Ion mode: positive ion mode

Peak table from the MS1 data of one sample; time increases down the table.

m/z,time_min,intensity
648.608,16.88,1.4e2
587.478,16.88,1.2e2
479.406,16.88,1.1e2
455.380,16.88,1.1e2
629.518,16.88,1.1e2
657.543,16.88,1.0e2
599.494,16.88,9.8e1
690.657,16.88,7.7e1
749.511,16.88,5.2e1
591.529,16.89,1.3e2
626.534,16.89,1.2e2
489.391,16.89,1.2e2
449.367,16.89,9.8e1
674.615,16.89,9.1e1
371.282,16.89,8.7e1
462.381,16.89,8.0e1
585.473,16.89,7.7e1
217.102,16.89,6.9e1
397.333,16.89,6.4e1
531.364,16.89,5.6e1
409.342,16.89,4.8e1
470.343,16.89,3.4e1
628.520,16.90,1.4e2
447.346,16.90,1.0e2
701.570,16.90,8.8e1
692.658,16.90,8.3e1
746.547,16.90,8.2e1
470.452,16.90,6.6e1
661.626,16.90,6.0e1
433.340,16.90,5.2e1
645.476,16.90,4.9e1
500.503,16.90,4.5e1
417.304,16.90,4.3e1
556.444,16.90,1.4e2
498.386,16.90,1.4e2
445.308,16.90,1.4e2
438.372,16.90,1.3e2
533.461,16.90,1.1e2
379.298,16.90,1.0e2
672.614,16.90,9.7e1
476.404,16.90,9.0e1
515.416,16.90,8.6e1
540.413,16.90,8.4e1
682.590,16.90,8.4e1
503.415,16.90,8.3e1
443.327,16.90,7.7e1
637.604,16.90,6.9e1
596.468,16.90,6.7e1
691.628,16.90,6.3e1
484.469,16.90,6.3e1
500.390,16.90,5.4e1
760.567,16.90,4.3e1
542.552,16.90,3.5e1
322.290,16.90,3.4e1
493.425,16.91,1.1e2
595.474,16.91,7.0e1
639.518,16.91,6.8e1
612.167,16.91,6.5e1
527.511,16.91,5.4e1
377.294,16.91,5.3e1
647.603,16.92,8.9e1
483.446,16.92,8.5e1
425.369,16.92,7.8e1
434.355,16.92,5.6e1
584.586,16.92,5.0e1
635.584,16.93,1.2e2
654.562,16.93,9.8e1
439.379,16.93,9.4e1
699.581,16.93,8.5e1
451.379,16.93,8.2e1
102.086,16.93,8.1e1
645.574,16.93,7.8e1
394.328,16.93,7.1e1
567.445,16.93,7.0e1
652.652,16.93,6.7e1
556.562,16.93,4.8e1
640.537,16.94,1.2e2
465.393,16.94,1.2e2
441.343,16.94,8.3e1
740.621,16.94,7.3e1
460.356,16.94,5.9e1
395.325,16.94,5.8e1
789.434,16.95,1.3e2
551.502,16.95,1.3e2
619.561,16.95,1.2e2
660.614,16.95,1.1e2
607.576,16.95,1.1e2
603.543,16.95,9.4e1
609.592,16.95,9.3e1
392.287,16.95,8.7e1
610.500,16.95,7.1e1
747.538,16.95,7.0e1
782.625,16.95,4.2e1
702.509,16.95,1.3e2
561.481,16.95,1.3e2
785.436,16.95,1.1e2
834.555,16.95,1.0e2
698.420,16.95,9.9e1
516.426,16.95,9.6e1
760.419,16.95,6.2e1
761.194,16.95,5.9e1
555.548,16.95,5.0e1
383.328,16.95,4.4e1
621.576,16.96,1.3e2
558.470,16.96,1.2e2
743.412,16.96,1.0e2
599.504,16.96,8.4e1
426.389,16.96,6.7e1
554.440,16.96,5.9e1
377.299,16.96,5.0e1
495.444,16.97,1.1e2
489.325,16.97,7.1e1
484.466,16.97,6.8e1
217.100,16.97,6.0e1
724.611,16.97,6.0e1
431.317,16.97,5.1e1
545.447,16.98,1.1e2
714.600,16.98,1.1e2
568.446,16.98,9.5e1
805.428,16.98,6.6e1
652.542,16.98,5.2e1
500.501,16.98,4.9e1
704.195,16.99,9.9e1
379.301,16.99,9.9e1
465.400,16.99,9.6e1
477.403,16.99,9.3e1
597.489,16.99,8.9e1
687.571,16.99,8.3e1
661.623,16.99,6.6e1
533.347,16.99,5.0e1
613.495,17.00,1.1e2
530.434,17.00,1.0e2
461.366,17.00,1.0e2
437.365,17.00,8.8e1
697.581,17.00,7.7e1
583.582,17.00,7.0e1
471.351,17.00,6.2e1
528.532,17.00,4.5e1
751.493,17.00,3.9e1
519.447,17.01,1.1e2
511.477,17.01,9.3e1
645.589,17.01,8.0e1
384.335,17.01,7.9e1
352.299,17.01,7.4e1
407.324,17.01,7.0e1
716.656,17.01,5.5e1
589.511,17.01,1.3e2
226.177,17.01,1.1e2
406.321,17.01,1.1e2
643.540,17.01,1.0e2
322.305,17.01,8.0e1
688.645,17.01,7.7e1
250.175,17.01,7.4e1
715.582,17.01,7.3e1
336.301,17.01,5.9e1
754.626,17.01,5.6e1
761.578,17.01,4.8e1
382.322,17.01,4.6e1
413.268,17.01,4.4e1
587.483,17.02,1.2e2
699.574,17.02,1.1e2
746.547,17.02,9.3e1
384.342,17.02,8.6e1
611.606,17.02,6.3e1
175.146,17.02,4.7e1
870.689,17.02,4.4e1
312.321,17.03,1.4e2
664.640,17.03,1.1e2
569.556,17.03,1.0e2
639.526,17.03,9.3e1
193.156,17.03,7.7e1
744.551,17.03,7.2e1
704.664,17.03,6.4e1
712.597,17.04,9.5e1
703.516,17.04,9.2e1
596.477,17.04,8.9e1
392.296,17.04,8.4e1
637.614,17.04,6.9e1
457.340,17.04,6.9e1
403.294,17.04,6.2e1
663.464,17.04,6.0e1
824.680,17.04,4.1e1
251.181,17.04,4.0e1
559.471,17.05,1.3e2
477.394,17.05,1.0e2
502.408,17.05,9.7e1
669.551,17.05,8.3e1
616.439,17.05,8.0e1
702.663,17.05,7.4e1
420.344,17.05,6.7e1
689.642,17.05,6.0e1
395.334,17.05,5.8e1
570.581,17.05,5.5e1
717.532,17.05,5.1e1
444.330,17.05,4.6e1
772.586,17.05,4.0e1
567.534,17.06,1.4e2
476.398,17.06,1.2e2
699.562,17.06,1.2e2
464.406,17.06,1.2e2
